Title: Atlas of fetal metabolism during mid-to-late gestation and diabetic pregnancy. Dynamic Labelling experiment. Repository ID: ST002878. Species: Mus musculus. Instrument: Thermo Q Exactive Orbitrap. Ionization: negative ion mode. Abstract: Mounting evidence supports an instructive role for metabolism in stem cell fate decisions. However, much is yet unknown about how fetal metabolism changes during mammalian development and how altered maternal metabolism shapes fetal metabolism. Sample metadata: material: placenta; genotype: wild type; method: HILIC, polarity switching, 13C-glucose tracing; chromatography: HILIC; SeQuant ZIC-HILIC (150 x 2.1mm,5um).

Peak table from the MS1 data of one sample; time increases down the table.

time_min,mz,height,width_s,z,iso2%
22.95,146.071,4.2e4,321,-,-
22.95,277.184,4.1e4,19,-,-
22.95,216.088,3.9e4,98,-,-
22.95,90.008,3.8e4,95,-,-
22.95,186.077,3.8e4,203,-,-
22.95,173.082,3.6e4,163,-,-
22.95,136.990,3.6e4,134,-,-
22.95,198.077,3.4e4,29,-,-
22.95,94.976,3.2e4,52,-,-
22.95,96.055,2.7e4,144,-,-
22.95,135.066,2.7e4,68,-,-
22.95,128.070,2.3e4,32,-,-
22.95,212.092,2.1e4,157,-,-
22.95,125.059,2.0e4,105,-,-
22.95,474.846,1.9e4,33,-,-
22.95,109.028,1.9e4,115,-,-
22.95,183.066,1.6e4,279,-,-
22.95,137.023,1.5e4,425,-,-
23.01,194.951,1.5e5,16,-,-
23.01,328.924,1.4e5,19,-,-
23.01,207.138,1.4e5,13,-,-
23.01,272.882,1.3e5,13,-,-
23.01,77.968,1.2e5,13,-,-
23.01,381.202,1.2e5,16,1,-
23.01,176.940,1.2e5,16,-,-
23.01,260.128,1.1e5,13,-,-
23.01,96.983,1.1e5,13,-,-
23.01,232.924,1.1e5,13,-,-
23.01,195.905,1.1e5,16,-,-
23.01,173.956,9.6e4,13,-,-
23.01,78.965,9.0e4,13,-,-
23.01,253.144,8.1e4,13,-,-
23.01,299.258,8.1e4,13,-,-
23.01,351.191,7.1e4,10,-,-
23.01,155.946,6.4e4,13,-,-
23.01,174.953,6.2e4,13,-,-
23.01,110.938,6.0e4,10,-,-
23.01,297.243,6.0e4,13,-,-
23.01,166.046,5.3e4,40,-,-
23.01,167.052,4.2e4,55,-,-
23.01,166.045,4.2e4,46,-,-
23.01,192.910,3.7e4,19,-,-
23.01,151.075,2.9e4,13,-,-
23.01,434.854,2.7e4,29,-,-
23.01,162.892,2.5e4,108,-,-
23.01,194.081,2.3e4,33,-,-
23.01,221.129,1.5e4,20,-,-
23.06,118.008,1.4e5,34,-,-
23.06,109.941,1.3e5,20,-,-
23.06,133.064,1.1e5,17,-,-
23.06,139.937,1.0e5,13,-,-
23.06,186.112,7.4e4,10,-,-
23.06,134.984,6.8e4,371,-,-
23.06,111.936,6.2e4,16,-,-
23.06,116.933,5.0e4,20,-,-
23.06,168.057,4.2e4,37,-,-
23.06,126.904,4.1e4,50,-,-
23.06,248.972,2.8e4,16,-,-
23.06,207.051,2.0e4,88,-,-
23.06,76.981,1.8e4,20,-,-
23.06,191.106,1.7e4,16,-,-
23.12,331.266,1.6e5,20,-,-
23.12,108.020,5.9e4,20,-,-
23.12,200.956,5.8e4,171,-,-
23.12,254.248,5.2e4,13,-,-
23.12,236.165,4.5e4,13,-,-
23.12,163.039,2.8e4,16,-,-
23.12,223.133,1.4e4,72,-,-
23.17,275.090,3.1e4,16,-,-
23.17,167.118,1.9e4,17,-,-
23.17,156.893,1.4e4,95,-,-
23.17,280.941,1.1e4,24,-,-
23.17,488.827,9.9e3,20,-,-
23.23,478.856,1.7e4,37,-,-
23.23,332.900,1.3e4,37,-,-
23.23,121.064,9.3e3,65,-,-
23.23,406.880,9.2e3,17,-,-
23.28,183.080,3.3e4,17,-,-
23.34,438.864,1.6e4,34,-,-
23.46,124.000,9.6e3,41,-,-
23.46,877.704,9.5e3,21,-,-
23.46,231.041,8.6e3,41,-,-
23.46,190.954,7.2e3,21,-,-
23.52,152.037,2.7e4,69,-,-
23.57,342.134,8.4e3,27,-,-
23.57,130.049,7.8e3,48,-,-
23.57,215.055,7.4e3,38,-,-
23.63,166.017,1.5e4,69,-,-
23.63,159.892,1.3e4,96,-,-
23.63,614.799,6.9e3,24,-,-
23.69,180.032,7.8e4,100,-,-
23.69,193.049,1.3e4,220,-,-
23.69,133.990,1.3e4,89,-,-
23.69,100.002,7.6e3,31,-,-
23.74,155.034,1.3e4,148,-,-
23.74,145.086,8.5e3,165,-,-
23.74,397.197,6.9e3,38,-,-
23.80,229.071,9.9e3,92,-,-
23.80,473.281,8.8e3,86,-,-
23.80,275.091,8.1e3,17,-,-
